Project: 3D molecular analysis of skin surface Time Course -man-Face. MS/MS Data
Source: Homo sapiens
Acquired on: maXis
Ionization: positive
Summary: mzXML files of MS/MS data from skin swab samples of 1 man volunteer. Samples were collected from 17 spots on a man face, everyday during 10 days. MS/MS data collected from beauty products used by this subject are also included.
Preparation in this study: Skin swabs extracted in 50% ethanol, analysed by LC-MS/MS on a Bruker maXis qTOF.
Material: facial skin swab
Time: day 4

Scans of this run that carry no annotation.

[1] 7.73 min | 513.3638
Top, over 70% at m/z 205.0816,244.9660,355.9008,397.2617,430.3045,455.3309.
High, 30 to 70% at m/z 138.9547,183.1105,215.0913,257.2428,278.2483,285.1799,314.2141,329.2390,332.2505,371.2471,376.2839,385.3021,395.2615,402.3243,415.2776,443.2906,446.9102,493.3875,506.8828,510.6088,511.3295.
Mid, 10 to 30% at m/z 375.2808.

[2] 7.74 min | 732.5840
Top, over 70% at m/z 250.1726,408.3019.
High, 30 to 70% at m/z 122.0515,146.9250,152.0644,184.8859,201.9097,221.1718,237.1567,265.1649,266.1655,267.1681,278.2110,345.2533,347.2545,348.2666,362.3115,409.2270,409.3054,410.3106,420.3373,661.3392,694.9647,698.9731,728.5018,728.9980,729.4810,730.5619.

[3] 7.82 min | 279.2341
Top, over 70% at m/z 277.1750.
High, 30 to 70% at m/z 144.8126,165.1644,221.1199,245.2310,251.2012,259.2423.
Mid, 10 to 30% at m/z 144.9156,261.1795.

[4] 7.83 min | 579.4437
Top, over 70% at m/z 577.4011.
High, 30 to 70% at m/z 249.1770,299.2922,301.2079,302.2209,325.2068,327.2234,343.3230,380.3139,430.2014,477.7529,509.3774,536.3401,562.5038,577.3328,577.4465.
Mid, 10 to 30% at m/z 75.0770,117.0900,193.0475,220.1708,283.0162,309.2278,371.2203,515.3693,535.0227,568.8677,576.3920,576.4876.

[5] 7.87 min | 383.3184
Top, over 70% at m/z 162.8705,192.9316,199.0025,219.1623,244.1603,317.0469,325.2108,334.6935,381.2806.
High, 30 to 70% at m/z 171.0714,214.2547,215.0624,262.0639,271.1631,288.1188,291.1979,301.2135,315.1679,349.2791,369.8914,381.2309.

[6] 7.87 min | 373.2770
Top, over 70% at m/z 237.9984,261.2237,263.2348,303.2099,305.1434,367.6669,371.2419,371.3282.
High, 30 to 70% at m/z 262.1960.
Mid, 10 to 30% at m/z 370.4045.

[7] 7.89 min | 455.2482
Top, over 70% at m/z 142.9418,151.0972,220.1120,324.2746,328.2326,383.3010,399.1653,400.0565.
High, 30 to 70% at m/z 246.9641,331.2396,345.1438,355.3083,400.2476,401.3713,428.4492,439.2525,452.7022,453.3199.
Mid, 10 to 30% at m/z 410.2158.

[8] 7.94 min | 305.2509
Top, over 70% at m/z 179.0231,189.8474,193.1220,205.1244,240.9547,265.2435.
High, 30 to 70% at m/z 247.1671,286.1386.
Mid, 10 to 30% at m/z 303.2302.

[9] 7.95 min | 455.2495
Top, over 70% at m/z 161.0844,195.1242,452.8201.
High, 30 to 70% at m/z 105.0684,142.9361,144.9395,215.9415,261.1878,269.2585,327.2197,339.1902,370.0936,375.2727,382.3308,390.3268,419.3026,432.7065,452.2951,452.7905,453.2480,453.2948.
Mid, 10 to 30% at m/z 143.1075,288.7740,414.8680.

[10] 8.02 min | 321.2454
Top, over 70% at m/z 115.1083,227.1983,259.2515,265.2626,319.2229.
High, 30 to 70% at m/z 127.0716,165.1129,211.8284,261.1811,278.2181,319.1616.

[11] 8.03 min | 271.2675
Top, over 70% at m/z 271.2635.
Mid, 10 to 30% at m/z 95.0881,103.0320,103.0745,168.1421,181.1598,187.1693,209.1806,209.2216,228.1324,235.2577,252.2494,253.2525,255.2328,260.2108.
Low, up to 10% at m/z 117.0856,163.0099,167.1680,178.8633,191.1659,193.0473,220.1766,226.7487,249.0449,257.9267,269.1638.

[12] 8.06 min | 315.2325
Top, over 70% at m/z 272.2581,272.2760,313.2165.
High, 30 to 70% at m/z 78.9083,190.0340,232.8432,234.1967,243.2123,249.1078,254.2545,259.9830,271.2708,272.2698,272.3110,295.2839,296.3020,313.2693.
